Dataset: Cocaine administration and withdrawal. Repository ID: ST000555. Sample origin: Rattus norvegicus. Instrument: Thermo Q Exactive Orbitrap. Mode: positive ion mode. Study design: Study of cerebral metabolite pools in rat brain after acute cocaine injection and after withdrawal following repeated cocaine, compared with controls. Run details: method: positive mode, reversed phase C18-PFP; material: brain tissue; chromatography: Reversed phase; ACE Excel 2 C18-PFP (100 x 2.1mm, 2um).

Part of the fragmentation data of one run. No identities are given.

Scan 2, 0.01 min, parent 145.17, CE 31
85.17 (100) 127.07 (53) 86.14 (6) 99.12 (5) 103.20 (5)

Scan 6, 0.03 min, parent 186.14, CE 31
169.99 (100) 169.16 (35) 167.09 (28) 110.07 (24) 168.30 (21) 143.09 (15) 120.04 (12) 104.08 (10)
95.16 (10) 123.23 (8) 77.12 (7) 157.21 (6) 139.13 (6) 151.13 (5) 140.13 (4) 111.17 (3)

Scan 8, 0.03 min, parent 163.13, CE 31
107.07 (100) 89.09 (31) 145.96 (24) 145.02 (23) 117.08 (22) 132.02 (19) 134.02 (14) 147.13 (9)
135.09 (6) 101.21 (6) 118.04 (6) 105.06 (6) 144.02 (5) 119.05 (5) 131.07 (5) 121.21 (5)
127.16 (4)

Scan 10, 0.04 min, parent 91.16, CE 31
73.09 (100)

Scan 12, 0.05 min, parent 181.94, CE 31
134.15 (100) 133.17 (50) 135.17 (39) 164.03 (25) 163.14 (11) 138.17 (10) 154.07 (9) 136.18 (7)
153.01 (5) 105.10 (3) 165.11 (3)

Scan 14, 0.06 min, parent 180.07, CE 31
163.14 (100) 134.15 (62) 133.14 (54) 162.04 (45) 152.17 (24) 161.06 (16) 138.19 (15) 135.13 (13)
151.06 (10) 145.10 (6) 132.17 (6) 137.11 (4) 164.11 (4) 105.14 (3) 146.97 (3) 123.09 (3)

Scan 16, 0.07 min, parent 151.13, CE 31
107.19 (100) 109.18 (63) 123.14 (51) 133.07 (46) 131.95 (40) 93.13 (10) 105.15 (6) 122.24 (6)
89.15 (6) 134.17 (5) 95.07 (5) 124.17 (4) 91.16 (4)

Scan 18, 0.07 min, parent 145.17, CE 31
85.14 (100) 127.09 (53) 86.17 (6) 103.11 (5) 99.17 (4)

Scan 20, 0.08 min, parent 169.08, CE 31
151.09 (100) 141.15 (42) 150.36 (19) 123.14 (16) 109.24 (10) 107.08 (9) 140.10 (5) 152.14 (4)

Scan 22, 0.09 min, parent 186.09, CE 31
169.99 (100) 169.00 (33) 167.09 (31) 110.08 (27) 168.08 (19) 142.94 (17) 120.12 (11) 104.13 (9)
139.14 (8) 95.06 (8) 123.23 (8) 157.19 (7) 77.14 (6) 151.15 (4) 140.11 (4) 149.18 (3)
111.23 (3)

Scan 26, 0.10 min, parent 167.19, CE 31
149.06 (100) 121.20 (95) 120.14 (47) 139.11 (36) 138.10 (27) 150.19 (26) 123.17 (20) 148.09 (16)
107.09 (16) 125.20 (16) 135.08 (12) 124.10 (12) 140.16 (11) 105.17 (11) 122.16 (11) 109.17 (10)
126.16 (8) 130.12 (6)

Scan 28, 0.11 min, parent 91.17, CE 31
73.19 (100) 72.10 (3)

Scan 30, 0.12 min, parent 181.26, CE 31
134.15 (100) 133.15 (53) 135.18 (40) 163.08 (14) 138.17 (13) 164.06 (10) 162.19 (6) 152.05 (5)
154.15 (5) 136.20 (5) 153.06 (4) 148.92 (3)

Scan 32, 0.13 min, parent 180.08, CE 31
163.06 (100) 134.13 (70) 133.14 (57) 162.05 (39) 152.19 (29) 135.20 (18) 138.17 (17) 161.30 (17)
151.07 (13) 132.09 (7) 105.19 (6) 145.08 (5) 165.09 (4) 137.30 (3) 150.07 (3) 164.07 (3)

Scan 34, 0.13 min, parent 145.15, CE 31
85.12 (100) 127.05 (53) 86.10 (6) 99.09 (5) 103.11 (5)

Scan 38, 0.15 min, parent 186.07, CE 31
170.00 (100) 167.08 (34) 169.00 (34) 110.12 (28) 168.08 (18) 120.02 (14) 143.12 (14) 104.17 (11)
95.06 (9) 157.18 (8) 139.10 (8) 123.17 (7) 77.15 (7) 111.22 (5) 140.14 (4) 151.20 (4)
142.51 (4) 149.20 (4)

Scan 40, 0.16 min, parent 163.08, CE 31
107.07 (100) 89.07 (29) 145.19 (22) 131.96 (18) 146.06 (16) 117.08 (14) 144.09 (11) 134.04 (10)
131.04 (7) 101.10 (6) 119.01 (6) 147.15 (6) 135.04 (4) 117.98 (4) 105.14 (3) 121.06 (3)

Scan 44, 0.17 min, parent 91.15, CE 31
73.09 (100)

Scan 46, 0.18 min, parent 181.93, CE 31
134.15 (100) 133.10 (45) 135.12 (41) 164.04 (27) 163.18 (13) 138.15 (11) 154.08 (9) 136.13 (6)
153.23 (4) 165.12 (3)

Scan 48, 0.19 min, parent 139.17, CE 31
121.07 (100) 83.08 (8) 95.22 (7) 93.13 (4) 81.18 (4) 122.10 (3) 111.19 (3)

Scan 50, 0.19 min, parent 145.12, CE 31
85.15 (100) 127.07 (53) 86.13 (6) 103.14 (5) 99.11 (5)

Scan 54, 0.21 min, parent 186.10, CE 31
170.09 (100) 169.08 (36) 167.09 (34) 110.11 (25) 168.31 (23) 142.91 (15) 120.09 (13) 104.09 (11)
157.12 (9) 95.15 (9) 123.16 (9) 139.09 (8) 151.14 (6) 77.06 (6) 140.10 (4) 126.16 (4)
138.22 (3) 149.13 (3)

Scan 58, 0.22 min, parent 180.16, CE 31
163.14 (100) 134.14 (81) 133.15 (70) 162.09 (47) 152.20 (21) 135.09 (21) 138.15 (16) 161.19 (14)
151.13 (8) 132.09 (7) 145.14 (5) 137.32 (4) 123.17 (3) 105.12 (3) 164.26 (3)

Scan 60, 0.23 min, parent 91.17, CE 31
73.08 (100)

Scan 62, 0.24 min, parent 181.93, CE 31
134.13 (100) 133.13 (44) 135.15 (38) 164.05 (25) 163.26 (15) 154.10 (13) 138.26 (10) 136.20 (7)
153.07 (4) 162.05 (4) 165.12 (4) 123.12 (3) 139.19 (3)

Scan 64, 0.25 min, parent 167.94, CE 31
150.06 (100) 149.09 (65) 121.12 (55) 151.15 (36) 140.10 (33) 139.17 (30) 122.11 (18) 107.19 (15)
123.16 (14) 125.09 (10) 105.19 (9) 134.96 (8) 124.10 (6) 126.10 (6) 111.21 (5) 138.51 (5)
109.08 (4) 131.26 (4)

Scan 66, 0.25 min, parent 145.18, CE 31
85.13 (100) 127.07 (52) 86.12 (6) 103.13 (5) 99.10 (5)

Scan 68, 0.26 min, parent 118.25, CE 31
72.18 (100) 100.13 (36) 101.08 (18) 90.09 (10) 118.16 (9) 75.12 (7) 99.20 (6) 58.17 (5)
91.21 (5) 87.15 (4) 86.14 (4) 59.21 (4) 76.14 (4)

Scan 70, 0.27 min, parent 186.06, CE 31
170.04 (100) 167.11 (42) 169.10 (39) 110.12 (31) 168.19 (20) 142.92 (16) 120.02 (13) 157.07 (13)
123.15 (10) 104.11 (9) 95.05 (9) 139.14 (8) 77.13 (6) 140.14 (6) 151.10 (5) 111.14 (4)
149.02 (3)

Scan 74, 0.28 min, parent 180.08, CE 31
163.09 (100) 134.21 (67) 133.13 (61) 162.09 (47) 152.17 (29) 161.32 (22) 135.19 (18) 138.22 (18)
151.05 (12) 132.09 (7) 144.97 (6) 105.13 (6) 164.12 (5) 147.07 (5) 123.21 (4) 165.11 (4)
137.23 (4)

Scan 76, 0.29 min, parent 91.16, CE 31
73.18 (100) 63.23 (4)

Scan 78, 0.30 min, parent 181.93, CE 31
134.13 (100) 133.16 (55) 135.13 (49) 164.00 (31) 138.16 (13) 163.08 (12) 154.17 (8) 136.12 (7)
165.08 (5) 162.14 (4) 153.09 (3)

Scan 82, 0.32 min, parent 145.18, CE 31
85.14 (100) 127.15 (53) 86.19 (6) 103.18 (4) 99.13 (4)

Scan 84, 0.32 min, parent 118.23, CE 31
72.13 (100) 100.05 (39) 101.13 (15) 75.08 (9) 90.10 (8) 118.16 (8) 91.16 (5) 99.09 (5)
59.18 (4) 71.23 (4) 76.12 (3) 58.23 (3)

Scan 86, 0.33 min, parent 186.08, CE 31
170.00 (100) 167.05 (40) 169.15 (37) 110.19 (29) 168.23 (24) 142.95 (17) 120.09 (12) 95.06 (9)
104.14 (9) 139.10 (9) 157.13 (9) 77.10 (8) 123.22 (7) 140.14 (5) 151.17 (4) 149.16 (4)
111.20 (4) 158.12 (4)

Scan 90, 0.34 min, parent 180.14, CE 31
163.08 (100) 134.14 (79) 133.14 (61) 162.07 (40) 135.11 (21) 152.06 (19) 138.16 (18) 161.11 (15)
150.93 (12) 145.11 (5) 132.12 (5) 105.06 (4) 164.16 (3) 137.18 (3) 121.16 (3)

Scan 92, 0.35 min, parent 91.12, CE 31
73.08 (100) 72.18 (6)

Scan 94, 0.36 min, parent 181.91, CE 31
134.13 (100) 133.15 (50) 135.09 (38) 163.98 (31) 138.14 (12) 163.08 (11) 154.07 (11) 136.09 (8)
153.17 (5) 161.99 (4) 140.10 (3) 139.13 (3) 165.11 (3)

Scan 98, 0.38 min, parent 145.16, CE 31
85.14 (100) 127.15 (50) 86.16 (6) 99.11 (5) 103.12 (5)

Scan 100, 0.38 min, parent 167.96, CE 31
150.07 (100) 149.19 (74) 121.11 (46) 139.15 (39) 151.20 (33) 140.12 (31) 122.18 (21) 125.22 (15)
107.15 (13) 123.24 (11) 105.05 (9) 109.17 (9) 126.23 (8) 124.16 (6) 135.08 (6) 136.16 (4)
95.20 (4) 131.13 (4)

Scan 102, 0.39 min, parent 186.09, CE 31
170.02 (100) 167.10 (40) 169.06 (39) 110.11 (32) 168.21 (23) 143.18 (14) 157.04 (12) 120.05 (11)
95.06 (10) 104.12 (9) 139.23 (9) 123.20 (8) 151.22 (6) 77.16 (5) 142.57 (5) 140.19 (4)
149.17 (4) 158.17 (3)

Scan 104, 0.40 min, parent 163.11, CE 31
107.09 (100) 89.08 (28) 146.09 (26) 145.13 (19) 117.10 (18) 132.05 (16) 134.01 (11) 101.08 (8)
144.09 (7) 131.18 (7) 147.14 (5) 119.07 (5) 118.03 (5) 135.06 (5) 135.98 (4)

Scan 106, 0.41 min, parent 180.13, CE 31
163.03 (100) 134.13 (83) 133.10 (51) 162.01 (45) 135.19 (24) 138.21 (19) 152.07 (19) 161.00 (10)
151.03 (7) 164.20 (6) 132.20 (5) 153.21 (5) 145.00 (5) 105.10 (3) 123.17 (3)

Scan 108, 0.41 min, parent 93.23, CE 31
75.08 (100) 57.00 (12)

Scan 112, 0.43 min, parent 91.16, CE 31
73.17 (100) 72.56 (7)

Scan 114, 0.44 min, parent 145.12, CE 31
85.11 (100) 127.05 (52) 86.11 (6) 103.19 (5) 99.11 (5)

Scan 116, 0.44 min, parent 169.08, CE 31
151.18 (100) 141.11 (45) 150.40 (14) 123.17 (12) 107.17 (7) 109.18 (7) 140.10 (6) 152.25 (5)

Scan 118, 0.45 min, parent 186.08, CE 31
170.07 (100) 167.07 (45) 169.07 (39) 110.09 (32) 168.23 (29) 142.90 (16) 120.11 (12) 157.12 (12)
139.17 (10) 104.12 (9) 95.09 (9) 123.09 (8) 151.15 (7) 77.17 (6) 140.09 (6) 111.19 (4)
158.19 (4) 126.23 (3)

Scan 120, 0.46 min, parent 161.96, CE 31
144.01 (100) 143.10 (46) 145.04 (41) 119.11 (33) 132.05 (20) 117.07 (15) 87.18 (14) 146.02 (13)
116.18 (13) 115.16 (13) 133.09 (12) 134.11 (12) 105.00 (10) 130.14 (9) 135.20 (8) 113.16 (6)
121.25 (6) 129.19 (6)

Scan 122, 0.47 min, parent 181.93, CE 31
134.14 (100) 133.17 (47) 135.12 (43) 164.00 (34) 138.20 (12) 163.09 (11) 154.15 (10) 136.13 (7)
165.00 (4) 153.05 (4) 161.98 (3)

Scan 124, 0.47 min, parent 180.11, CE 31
163.11 (100) 134.15 (79) 133.15 (58) 162.09 (55) 138.22 (17) 135.11 (17) 161.17 (17) 152.06 (16)
151.02 (12) 137.16 (5) 132.14 (5) 153.18 (4) 105.15 (4) 145.15 (4) 164.18 (4) 147.04 (3)

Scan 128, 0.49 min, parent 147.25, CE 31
129.17 (100) 72.16 (46) 75.15 (24) 130.12 (13) 112.11 (11) 73.16 (3)

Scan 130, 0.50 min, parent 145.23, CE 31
85.13 (100) 127.08 (57) 129.16 (42) 72.12 (22) 75.12 (10) 136.72 (10) 86.20 (7) 112.16 (6)
99.15 (6) 103.19 (5) 128.12 (3)

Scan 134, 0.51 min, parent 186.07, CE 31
170.10 (100) 167.09 (41) 169.13 (37) 110.09 (34) 168.27 (27) 142.88 (18) 120.12 (15) 139.10 (11)
157.08 (10) 95.02 (10) 131.12 (10) 104.19 (9) 123.23 (9) 77.08 (7) 140.14 (6) 151.17 (5)
141.07 (4) 111.18 (4)

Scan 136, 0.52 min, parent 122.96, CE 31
105.01 (100) 81.13 (55) 95.16 (35) 79.09 (22) 114.67 (12) 100.09 (5) 67.21 (5) 94.05 (5)
57.26 (4) 85.11 (3) 123.10 (3)

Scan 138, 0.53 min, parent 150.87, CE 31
132.98 (100) 107.07 (14) 132.17 (14) 109.07 (9) 123.13 (8) 126.64 (6)

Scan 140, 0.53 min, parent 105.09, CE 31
87.01 (100)

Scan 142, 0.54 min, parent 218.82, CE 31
200.89 (100) 218.77 (6)

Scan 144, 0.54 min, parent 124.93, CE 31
115.18 (100) 84.78 (11) 98.15 (10) 97.17 (8) 101.71 (5) 107.04 (5) 81.11 (4) 106.32 (3)
103.24 (3) 79.27 (3)

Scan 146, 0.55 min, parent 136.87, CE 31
118.00 (100) 119.13 (24) 108.03 (17) 95.23 (11) 117.18 (10) 93.17 (8) 109.18 (7) 107.06 (4)
94.23 (3) 90.07 (3) 81.14 (3)

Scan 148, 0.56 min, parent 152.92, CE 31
135.05 (100) 143.65 (80) 109.15 (25) 134.24 (19) 108.10 (13) 120.96 (12) 125.17 (12) 95.25 (11)
124.07 (11) 136.09 (10) 107.12 (9) 93.04 (5) 110.20 (5) 84.15 (4) 97.18 (4) 111.16 (4)
133.13 (3)

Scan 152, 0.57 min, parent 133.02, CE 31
115.10 (100) 101.04 (4)

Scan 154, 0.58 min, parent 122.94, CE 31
81.22 (100) 95.13 (61) 79.14 (38) 105.02 (34) 122.97 (19) 94.16 (19) 67.20 (13) 57.04 (12)
99.56 (11) 103.46 (5) 93.13 (5) 96.27 (4) 104.11 (4) 75.12 (4) 81.87 (3)

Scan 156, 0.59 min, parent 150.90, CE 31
132.84 (100) 107.08 (26) 123.17 (18) 109.11 (15) 127.10 (5) 134.06 (4)

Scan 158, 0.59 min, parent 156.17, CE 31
110.10 (100) 111.08 (4)

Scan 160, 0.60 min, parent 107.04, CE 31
89.07 (100) 107.03 (26) 79.15 (17) 88.31 (11) 87.23 (5) 75.01 (4)

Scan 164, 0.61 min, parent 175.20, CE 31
158.12 (100) 157.16 (86) 116.11 (61) 60.12 (49) 130.20 (43) 70.08 (6) 112.14 (4) 159.20 (4)
140.18 (3) 114.26 (3)

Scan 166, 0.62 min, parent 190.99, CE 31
122.92 (100)

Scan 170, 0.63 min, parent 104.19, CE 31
60.09 (100) 104.21 (29)

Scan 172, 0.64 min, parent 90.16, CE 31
72.14 (100) 61.95 (6)

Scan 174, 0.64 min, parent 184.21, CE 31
86.15 (100) 125.08 (27) 60.14 (14) 87.14 (6) 166.16 (4)

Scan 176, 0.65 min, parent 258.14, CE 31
104.14 (100)

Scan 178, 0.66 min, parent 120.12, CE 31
102.14 (100) 74.19 (93)

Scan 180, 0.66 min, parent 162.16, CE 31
103.15 (100) 60.13 (98) 102.13 (28) 85.12 (6) 104.09 (5) 61.23 (4)
